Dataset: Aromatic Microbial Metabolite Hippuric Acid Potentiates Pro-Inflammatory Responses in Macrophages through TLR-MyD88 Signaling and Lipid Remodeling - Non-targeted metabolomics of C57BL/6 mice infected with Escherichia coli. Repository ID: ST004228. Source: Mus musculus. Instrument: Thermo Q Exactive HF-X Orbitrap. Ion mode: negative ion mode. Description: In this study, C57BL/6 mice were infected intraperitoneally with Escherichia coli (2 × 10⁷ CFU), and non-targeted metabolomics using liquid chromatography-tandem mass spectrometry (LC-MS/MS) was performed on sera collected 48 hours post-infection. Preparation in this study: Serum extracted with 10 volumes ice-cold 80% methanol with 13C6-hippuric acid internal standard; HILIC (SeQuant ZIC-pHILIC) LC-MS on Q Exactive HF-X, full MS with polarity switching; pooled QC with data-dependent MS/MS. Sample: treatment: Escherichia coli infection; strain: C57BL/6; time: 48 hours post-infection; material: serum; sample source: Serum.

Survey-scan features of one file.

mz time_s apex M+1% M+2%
244.9387 560 3.4e5 - -
103.0036 561 2.4e6 - -
282.8903 561 2.2e6 - -
157.1234 561 2.1e6 - -
296.8961 561 1.5e6 - -
204.9128 561 1.4e6 - -
85.0295 561 1.2e6 5 -
314.9069 561 1.1e6 - -
89.0244 561 9.6e5 - -
205.0717 561 8.3e5 12 -
184.9386 561 8.2e5 - -
237.9290 561 6.8e5 - -
340.9030 561 6.4e5 20 16
181.9001 561 5.0e5 11 -
238.9262 561 4.4e5 - -
286.8949 561 3.8e5 - -
374.8735 561 3.8e5 19 -
140.9414 561 3.8e5 - -
159.9516 561 3.8e5 - -
292.0627 561 3.7e5 - -
194.8792 561 3.4e5 - -
326.8971 561 3.3e5 - -
300.9008 561 3.3e5 - -
392.8843 561 3.2e5 31 -
240.9341 561 3.1e5 - -
418.8806 561 3.0e5 35 -
360.8677 561 2.8e5 - -
218.9188 561 2.7e5 - -
287.0538 561 2.7e5 - -
223.9230 561 2.5e5 - -
400.8696 561 2.2e5 - -
318.9114 561 2.1e5 - -
262.9160 561 2.1e5 - -
266.0340 562 7.7e5 - -
264.0256 562 5.6e5 - -
160.9488 562 3.0e5 - -
147.0299 563 3.5e6 - -
242.0436 563 2.2e6 6 -
161.0647 563 1.9e6 11 -
87.0451 563 1.5e6 - -
